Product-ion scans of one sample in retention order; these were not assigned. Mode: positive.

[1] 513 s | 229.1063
major: 70.067 86.099 116.073 120.083. minor: 71.071 72.083 98.062 110.074 154.077 183.153 211.148 217.138 223.160.

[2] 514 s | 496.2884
major: 70.067 86.099 110.074. minor: 71.071 72.083 84.083 116.073 120.083 129.105 136.078 178.138 183.153 211.148 223.160 229.159 244.134 245.118 251.155.

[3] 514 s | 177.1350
major: 70.067 86.099 98.978 116.073 120.083. minor: 71.071 72.083 110.074 116.989 132.961 149.026.

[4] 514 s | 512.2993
major: 70.067 86.099 110.074. minor: 71.071 72.083 84.083 116.073 120.084 129.105 136.079 183.153 203.107 211.149 217.138 223.160 229.160 230.118 244.134 245.118 251.155 326.213.

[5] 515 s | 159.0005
major: 70.067 86.099 98.978 116.073 120.083. minor: 71.071 72.083 110.074 116.989 118.068 130.068 132.961 144.084 146.063 149.026.

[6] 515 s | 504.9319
major: 70.067 86.099 110.074. minor: 71.071 72.083 84.083 116.073 120.084 129.105 136.079 183.153 211.149 223.160 229.159 245.118 251.155.

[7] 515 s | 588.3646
major: 70.067 86.099 183.153 211.149. minor: 71.071 72.083 84.083 110.074 116.073 120.084 127.090 129.105 136.079 155.085 169.137 197.133 203.107 217.138 223.160 229.160 244.134 245.118 251.155 326.214.

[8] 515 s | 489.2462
major: 70.067 86.099 110.074 229.159. minor: 71.071 72.083 84.083 116.073 120.083 129.105 136.078 155.085 183.153 203.107 211.148 217.138 223.160 230.118 244.134 245.118 251.155 326.213.

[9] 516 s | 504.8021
major: 70.067 86.099 110.074. minor: 71.071 72.083 84.083 116.073 120.084 129.105 136.079 183.153 211.149 223.160 229.159 245.118 251.155.

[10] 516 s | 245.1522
major: 70.067 116.074 120.084 229.160. minor: 71.071 72.083 86.099 98.063 110.074 121.087 154.077 183.154 211.149 217.139 223.160 230.119.

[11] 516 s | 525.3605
major: 70.067 86.099 110.074. minor: 71.071 72.083 84.083 116.073 120.084 129.105 136.079 183.153 211.149 223.160 229.159 245.118 251.155.

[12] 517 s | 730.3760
major: 70.067 245.119. minor: 71.071 72.083 84.083 86.099 110.074 120.084 129.105 136.079 183.153 197.133 203.107 217.138 226.124 229.160 230.119 244.134.

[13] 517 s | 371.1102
major: 70.067 86.099 229.159. minor: 71.071 72.083 84.047 84.083 110.074 116.073 120.083 129.105 136.079 183.153 211.148 223.160 230.118 244.134 245.118 251.155 326.213.

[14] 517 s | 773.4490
major: 70.067. minor: 71.071 72.083 84.083 86.099 101.074 110.074 115.090 120.084 129.105 136.079 155.085 169.138 183.154 197.133 203.107 211.149 217.139 226.124 227.108 229.160 230.119 244.135 244.171 245.119 344.189 411.196 527.294.

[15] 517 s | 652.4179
major: 70.067. minor: 71.071 72.083 84.083 86.099 110.074 116.073 120.084 129.105 136.079 183.153 203.107 211.149 217.138 223.160 229.160 244.134 245.119 251.156.

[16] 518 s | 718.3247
major: 70.067. minor: 71.071 72.083 84.083 86.099 110.074 120.084 129.105 136.079 147.080 169.137 183.153 197.133 203.107 217.138 226.123 229.160 244.134 245.118.

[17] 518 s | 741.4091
major: 70.067 245.119. minor: 71.071 72.083 84.083 86.099 120.084 129.105 136.079 169.137 183.153 197.133 203.107 211.149 217.138 226.124 227.108 229.160 230.119 244.134 244.171 245.134.

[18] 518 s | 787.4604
major: 70.067 203.107. minor: 72.083 84.083 86.099 110.074 115.090 116.074 120.084 129.105 136.079 155.085 169.138 183.154 197.133 211.149 217.139 225.128 226.124 227.108 229.160 230.119 244.135 244.171 245.119 340.157 344.189 411.196.

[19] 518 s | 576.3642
major: 70.067 229.160. minor: 72.083 84.083 86.099 110.074 116.074 120.084 127.090 129.105 136.079 155.085 169.137 183.153 197.133 203.107 211.149 217.138 223.160 230.119 244.135 245.119 245.134 251.156 326.214 411.196.

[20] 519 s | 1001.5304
major: 70.067 86.099 183.154 229.160. minor: 72.083 84.083 110.074 115.090 116.074 120.084 129.105 136.079 155.085 169.138 197.133 203.107 211.149 215.144 217.139 226.124 230.119 244.135 245.119 245.134 337.231 365.227 411.197 1001.531.

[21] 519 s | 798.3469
major: 70.067 136.079 203.107. minor: 71.071 72.083 84.083 86.099 110.074 115.089 120.084 129.105 155.085 169.137 183.153 197.133 211.149 217.138 225.128 226.123 227.108 229.160 244.135 244.171 245.119 340.157 344.189 411.196 527.294.

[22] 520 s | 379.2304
major: 70.067 86.099 229.159. minor: 71.071 72.083 84.047 84.083 110.074 116.073 120.083 129.105 136.078 183.153 197.132 203.107 211.148 215.143 217.138 223.160 230.118 230.163 244.134 245.118 245.133 251.155 326.213.

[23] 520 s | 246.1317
major: 70.067 120.083. minor: 71.071 72.083 86.099 98.062 110.074 116.073 121.087 130.068 154.077 211.148 217.138 229.159.

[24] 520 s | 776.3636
major: 70.067 136.079 203.107. minor: 71.071 72.083 84.083 86.099 110.074 115.089 120.084 129.105 169.137 183.153 197.133 211.149 217.138 225.128 226.123 227.108 229.160 230.119 244.134 244.171 245.119 340.157 344.189 383.201 411.196.

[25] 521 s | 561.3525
major: 70.067. minor: 71.071 72.083 84.083 86.099 110.074 116.073 120.084 129.105 136.079 155.085 183.153 203.107 211.149 229.159 245.118.

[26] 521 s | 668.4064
major: 70.067. minor: 71.071 72.083 84.083 86.099 110.074 120.084 129.105 136.079 169.137 183.153 197.133 203.107 211.149 217.138 226.123 229.160 230.118 244.134 244.171 245.118 245.133 340.157 411.196.

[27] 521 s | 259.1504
major: 70.067 120.083 245.133. minor: 71.071 72.083 86.099 98.062 116.073 121.087 154.077 217.138 229.159 246.136.

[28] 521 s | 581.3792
major: 70.067 86.099 229.159. minor: 71.071 72.083 84.083 110.074 116.073 120.083 127.089 129.105 136.079 155.085 169.137 183.153 197.133 203.107 211.148 217.138 223.160 230.118 244.134 245.118 245.133 251.155 326.214 411.195.

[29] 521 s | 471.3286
major: 70.067 86.099 229.159. minor: 71.071 72.083 84.083 110.074 116.073 120.083 129.105 136.079 183.153 203.107 211.148 223.160 245.118 251.155.

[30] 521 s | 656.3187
major: 70.067 203.107 245.119. minor: 71.071 72.083 84.083 86.099 110.074 116.073 120.084 129.105 136.079 169.137 183.153 197.133 211.149 217.138 223.160 226.123 229.160 230.118 244.134 244.171 245.133 251.156 340.157 411.196.

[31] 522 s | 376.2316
major: 70.067 86.099 229.159. minor: 71.071 72.083 84.083 110.074 116.073 120.084 129.105 136.079 183.153 197.133 203.107 211.149 215.144 230.118 230.163 244.134 245.118 251.155.

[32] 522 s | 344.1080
major: 70.067 86.099 229.159. minor: 71.071 72.083 84.047 84.083 110.074 116.073 120.083 129.105 136.079 183.153 197.133 203.107 211.148 215.143 217.138 230.118 230.163 244.134 245.118 251.155 326.213.

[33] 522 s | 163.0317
major: 70.067 98.978 116.073 120.083. minor: 71.071 72.083 86.099 98.062 110.074 116.989 118.068 121.087 130.068 132.961 144.084 149.026.

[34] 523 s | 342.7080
major: 70.067 72.083 86.099 116.073 229.159. minor: 71.071 84.047 84.083 110.074 120.084 129.105 136.079 183.153 197.133 203.107 211.149 215.144 217.138 230.118 230.163 244.134 245.118 245.134 251.155 326.214.

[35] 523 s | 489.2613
major: 70.067 86.099 229.159. minor: 71.071 72.083 84.083 110.074 116.073 120.083 129.105 136.078 169.137 183.153 197.132 203.107 211.148 230.118 244.134 245.118 251.155.

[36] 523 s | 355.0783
major: 70.067 86.099 229.159. minor: 71.071 72.083 84.047 84.083 110.074 116.073 120.083 129.105 136.079 183.153 197.133 203.107 211.148 215.143 217.138 230.118 230.163 244.134 245.118 245.134 251.155 326.213.

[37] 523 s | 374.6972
major: 70.067 86.099 229.159. minor: 71.071 72.083 84.047 84.083 110.074 116.073 120.083 129.105 136.079 183.153 197.133 203.107 211.148 215.143 217.138 230.118 230.163 244.134 245.118 251.155.

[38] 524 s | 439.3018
major: 70.067 86.099 229.160. minor: 71.071 72.083 84.083 110.074 116.074 120.084 129.105 136.079 155.085 169.138 183.154 197.133 203.107 211.149 215.144 217.139 223.160 230.119 230.164 244.135 245.119 245.134 251.156 326.215.

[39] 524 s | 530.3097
major: 70.067 229.160. minor: 71.071 72.083 84.083 86.099 110.074 116.073 120.084 127.090 129.105 136.079 155.085 169.137 183.153 197.133 203.107 211.149 217.138 223.160 230.119 244.134 245.119 245.134 251.156 411.196.

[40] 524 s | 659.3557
major: 70.067 203.107. minor: 71.071 72.083 84.083 86.099 110.074 116.074 120.084 129.105 136.079 169.138 183.154 197.133 211.149 217.139 226.124 227.108 229.160 230.119 244.135 244.171 245.119 245.134 251.156 340.157 344.189 411.196.

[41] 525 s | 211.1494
major: 70.067 120.083. minor: 71.071 72.083 86.099 98.062 98.978 116.073 121.087 154.077 211.148.

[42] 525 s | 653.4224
major: 70.067. minor: 71.071 72.083 84.083 86.099 110.074 116.073 120.084 129.105 136.079 169.137 183.153 197.133 203.107 211.149 217.138 226.123 229.159 230.118 244.134 244.171 245.118 340.157 411.196.

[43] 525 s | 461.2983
major: 70.067 86.099 229.159. minor: 71.071 72.083 84.083 110.074 116.073 120.084 129.105 136.079 183.153 203.107 211.148 230.118 244.134 245.118.

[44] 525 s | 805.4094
major: 70.067 203.107. minor: 71.071 72.083 84.083 86.099 115.089 120.084 129.105 136.079 155.085 169.137 183.153 197.133 211.149 217.138 225.128 226.123 227.108 229.160 230.119 244.135 244.171 245.119 340.157 344.189 411.196.

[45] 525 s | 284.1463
major: 70.067 120.083 229.159. minor: 72.083 86.099 98.062 116.073 154.077 183.153 245.133.

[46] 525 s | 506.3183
major: 70.067 86.099 229.159. minor: 71.071 72.083 84.083 110.074 116.073 120.083 129.105 136.079 155.085 169.137 183.153 197.133 203.107 211.148 230.118 230.163 244.134 245.118 251.155.

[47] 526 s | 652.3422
major: 70.067. minor: 71.071 72.083 84.083 86.099 110.074 116.073 120.084 129.105 136.079 169.137 183.153 197.133 203.107 211.149 217.138 229.159 230.118 243.139 244.134 244.170 245.118 411.195.

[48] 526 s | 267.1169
major: 70.067 120.083 229.159 245.133. minor: 71.071 72.083 86.099 98.062 116.073 121.087 154.077 211.148 217.138 230.118 246.136.

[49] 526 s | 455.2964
major: 70.067 86.099 229.159. minor: 71.070 72.083 84.083 110.074 116.073 120.083 129.105 136.078 183.153 203.107 211.148 230.118 245.118.

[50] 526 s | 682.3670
major: 70.067 86.099. minor: 71.071 72.083 84.083 110.074 120.084 129.105 136.079 169.137 183.153 197.133 203.107 211.149 215.144 217.138 226.123 227.108 229.159 230.118 243.139 244.134 244.171 245.118.

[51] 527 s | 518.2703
major: 70.067 86.099 229.159. minor: 71.071 72.083 84.083 110.074 116.073 120.083 129.105 136.079 155.085 169.137 183.153 197.133 203.107 211.148 217.138 230.118 244.134 245.118.

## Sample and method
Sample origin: Buttiauxella noackiae
Instrument: Q Exactive
Preparation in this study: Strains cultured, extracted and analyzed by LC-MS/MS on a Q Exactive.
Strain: NSW 11
Study: Tiny Earth JGI strains Batch 1
Tags: Tiny Earth, JGI, Antibiotic Discovery
